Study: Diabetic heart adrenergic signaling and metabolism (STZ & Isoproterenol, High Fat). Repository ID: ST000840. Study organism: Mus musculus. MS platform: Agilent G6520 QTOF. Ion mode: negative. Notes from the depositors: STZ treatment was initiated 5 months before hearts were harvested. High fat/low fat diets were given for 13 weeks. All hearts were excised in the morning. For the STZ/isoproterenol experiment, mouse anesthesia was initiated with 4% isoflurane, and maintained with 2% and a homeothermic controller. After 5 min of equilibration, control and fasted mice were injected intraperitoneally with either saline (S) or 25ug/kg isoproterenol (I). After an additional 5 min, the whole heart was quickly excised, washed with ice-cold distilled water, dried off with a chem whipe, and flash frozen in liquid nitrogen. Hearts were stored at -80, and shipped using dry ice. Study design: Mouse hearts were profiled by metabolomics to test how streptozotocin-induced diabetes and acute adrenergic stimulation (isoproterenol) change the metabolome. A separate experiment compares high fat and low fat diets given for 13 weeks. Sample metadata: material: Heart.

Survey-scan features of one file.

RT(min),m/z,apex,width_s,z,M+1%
3.44,210.931,1.1e3,55,-,-
3.44,465.148,1.1e3,19,-,-
3.44,152.940,8.6e2,26,-,-
3.44,286.103,6.9e2,36,-,-
3.45,617.358,9.9e2,12,-,-
3.45,227.203,7.1e2,49,-,-
3.47,274.054,1.2e3,85,-,-
3.47,329.093,7.3e2,26,-,-
3.49,272.104,8.6e2,14,-,-
3.49,329.097,8.1e2,20,-,-
3.54,407.159,9.8e2,50,-,-
3.54,336.900,7.9e2,31,-,-
3.57,327.031,1.1e3,24,-,-
3.59,600.236,7.2e2,12,-,-
3.59,265.028,7.1e2,19,-,-
3.59,163.838,7.0e2,10,-,-
3.60,233.001,1.6e3,54,-,-
3.60,259.922,7.0e2,64,-,-
3.62,444.135,9.6e2,28,-,-
3.62,272.102,9.3e2,20,-,-
3.62,286.912,9.2e2,21,-,-
3.62,171.137,7.2e2,15,-,-
3.65,465.135,1.3e3,6,-,-
3.65,122.969,7.3e2,56,-,-
3.67,261.058,1.0e3,86,-,-
3.67,199.806,9.9e2,72,-,-
3.69,183.013,7.1e2,12,-,-
3.70,806.232,8.6e2,7,-,-
3.74,173.957,7.3e2,36,-,-
3.75,1010.006,7.9e2,16,-,-
3.77,177.043,1.3e3,171,-,-
3.79,248.046,1.1e3,32,-,-
3.79,193.055,1.0e3,8,-,-
3.79,327.034,9.3e2,20,-,-
3.80,312.909,1.2e3,38,1,32
3.80,174.060,8.9e2,37,-,-
3.82,198.957,1.0e3,47,-,-
3.82,329.094,7.0e2,42,-,-
3.84,101.026,1.2e3,31,-,-
3.85,327.028,9.2e2,20,-,-
3.89,196.906,7.7e2,24,-,-
3.89,227.202,7.4e2,43,-,-
3.92,312.912,8.9e2,11,-,-
3.92,332.271,8.1e2,34,-,-
3.92,263.006,6.9e2,6,-,-
3.94,422.234,8.0e2,34,-,-
3.94,272.105,7.6e2,35,-,-
3.99,465.145,1.1e3,21,-,-
3.99,345.098,1.0e3,13,-,-
3.99,193.061,1.0e3,7,-,-
4.00,444.135,1.1e3,24,-,-
4.00,195.907,9.7e2,19,-,-
4.02,152.938,6.8e2,9,-,-
4.05,233.002,1.2e3,22,-,-
4.07,256.237,7.5e2,21,-,-
4.08,263.007,7.1e2,7,-,-
4.12,312.044,1.0e3,34,-,-
4.12,272.885,1.0e3,20,-,-
4.13,248.043,1.2e3,9,-,-
4.15,345.090,1.1e3,55,-,-
4.15,391.016,8.7e2,6,-,-
4.17,329.290,7.8e2,103,-,-
4.18,275.107,1.3e3,62,-,-
4.18,465.129,1.3e3,9,-,-
4.18,89.025,8.5e2,52,-,-
4.18,202.055,7.8e2,41,-,-
4.18,134.976,7.1e2,7,-,-
4.18,332.276,7.0e2,13,-,-
4.20,330.977,7.1e2,37,-,-
4.23,120.039,1.2e3,52,-,-
4.27,176.897,1.3e3,129,-,-
4.27,193.056,1.2e3,21,-,-
4.28,407.159,9.5e2,9,-,-
4.28,393.292,7.1e2,15,-,-
4.30,465.139,1.4e3,20,-,-
4.30,272.108,8.9e2,11,-,-
4.32,444.139,9.5e2,25,-,-
4.32,195.909,9.2e2,15,-,-
4.32,290.061,7.6e2,43,-,-
4.35,233.000,1.5e3,14,-,-
4.35,391.019,1.1e3,50,-,-
4.37,938.991,9.1e2,58,-,-
4.38,345.094,1.1e3,14,-,-
4.38,272.883,9.9e2,13,-,-
4.38,171.139,7.6e2,15,-,-
4.38,132.901,7.5e2,19,-,-
4.38,138.021,7.3e2,14,-,-
4.38,241.217,7.1e2,51,-,-
4.40,162.840,9.7e2,158,-,-
4.40,198.956,8.2e2,31,-,-
4.40,235.002,7.5e2,17,-,-
4.42,136.935,1.5e3,42,-,-
4.42,248.047,9.7e2,8,-,-
4.42,332.271,8.9e2,12,-,-
4.43,276.052,7.1e2,18,-,-
4.45,984.997,8.7e2,88,-,-
4.45,176.984,8.6e2,33,-,-
4.45,265.032,8.3e2,15,-,-
4.45,314.907,7.3e2,14,-,-
4.47,336.900,7.0e2,41,-,-
4.50,312.909,1.0e3,20,-,-
4.50,265.150,9.6e2,24,-,-
4.50,196.904,8.7e2,50,-,-
4.50,312.044,7.1e2,5,-,-
4.55,330.922,1.0e3,28,-,-
4.57,312.911,1.1e3,28,-,-
4.58,327.032,1.0e3,31,-,-
4.60,272.102,8.7e2,22,-,-
4.63,248.977,1.2e3,8,-,-
4.65,281.250,1.2e3,14,-,-
4.65,332.269,8.2e2,28,-,-
4.67,444.141,9.5e2,11,-,-
4.67,286.102,7.1e2,17,-,-
4.70,465.136,1.3e3,4,-,-
4.70,265.147,8.4e2,26,-,-
4.70,519.113,8.1e2,156,-,-
4.70,171.139,7.8e2,6,-,-
4.70,174.955,7.1e2,33,-,-
4.73,176.986,7.3e2,13,-,-
4.75,275.107,1.4e3,29,-,-
4.75,636.212,1.1e3,63,-,-
4.75,192.070,7.8e2,19,-,-
4.78,274.054,1.3e3,36,-,-
4.78,163.840,8.5e2,48,-,-
4.78,351.226,8.3e2,13,-,-
4.80,367.245,1.4e3,162,-,-
4.81,270.251,9.3e2,13,-,-
4.83,444.133,1.0e3,15,-,-
4.85,263.006,9.1e2,16,-,-
4.85,429.146,8.5e2,9,-,-
4.85,198.956,8.2e2,27,-,-
4.86,173.959,9.1e2,15,-,-
4.90,198.960,7.6e2,12,-,-
4.91,327.030,1.1e3,29,-,-
4.93,193.058,1.2e3,52,-,-
4.93,465.143,1.2e3,11,-,-
4.93,174.061,9.8e2,74,-,-
4.95,276.049,7.6e2,15,-,-
4.96,261.058,1.0e3,44,-,-
4.98,315.254,7.5e2,18,-,-
4.98,369.242,7.5e2,18,-,-
5.00,209.070,1.2e3,50,-,-
5.00,330.978,7.6e2,19,-,-
5.01,294.141,1.0e3,14,-,-
5.01,347.095,7.3e2,15,-,-
5.01,329.096,6.8e2,43,-,-
5.03,290.067,6.8e2,28,-,-
5.05,110.999,7.2e2,11,-,-
5.05,600.235,7.0e2,32,-,-
5.10,176.898,1.5e3,90,-,-
5.10,213.187,1.2e3,12,-,-
5.11,210.930,1.1e3,11,-,-
5.11,248.048,6.9e2,9,-,-
5.13,403.204,8.3e2,10,-,-
5.13,265.148,7.7e2,25,-,-
5.15,345.091,1.3e3,19,-,-
5.15,299.259,1.1e3,16,-,-
5.16,637.209,1.4e3,262,-,-
5.16,269.222,1.1e3,8,-,-
5.16,134.971,7.3e2,22,-,-
5.16,170.835,7.1e2,23,-,-
5.18,196.906,1.0e3,32,-,-
5.18,111.002,8.9e2,59,-,-
5.20,259.922,8.0e2,54,-,-
5.23,234.998,7.1e2,40,-,-
5.25,136.934,1.4e3,95,-,-
5.25,269.230,9.0e2,6,-,-
5.25,519.114,8.1e2,22,-,-
5.25,613.899,7.0e2,48,-,-
5.25,938.996,7.0e2,12,-,-
5.26,407.158,8.3e2,50,-,-
5.30,290.062,7.8e2,36,-,-
5.30,403.195,6.9e2,24,-,-
5.31,233.045,1.3e3,86,-,-
5.31,465.146,1.1e3,18,-,-
5.31,332.274,7.5e2,21,-,-
5.36,233.002,1.5e3,80,-,-
5.36,275.108,1.3e3,120,-,-
5.36,312.909,1.2e3,38,-,-
5.36,196.907,7.3e2,9,-,-
5.39,120.039,1.3e3,97,-,-
5.39,465.153,9.4e2,6,-,-
5.41,198.957,7.0e2,12,-,-
5.43,261.062,6.8e2,11,-,-
5.44,210.932,1.2e3,238,-,-
5.46,132.869,1.1e3,114,-,-
5.46,938.991,7.9e2,54,-,-
5.48,265.150,7.8e2,11,-,-
5.49,174.956,7.2e2,28,-,-
5.51,257.926,1.1e3,95,-,-
5.53,327.034,9.7e2,13,-,-
5.53,329.287,7.7e2,14,-,-
5.53,293.178,6.8e2,6,-,-
5.56,332.270,9.2e2,52,-,-
5.58,327.028,8.7e2,10,-,-
5.59,152.940,7.5e2,48,-,-
5.63,198.956,9.9e2,97,-,-
5.63,185.154,9.3e2,14,-,-
5.64,311.295,1.2e3,18,-,-
5.64,276.052,7.3e2,19,-,-
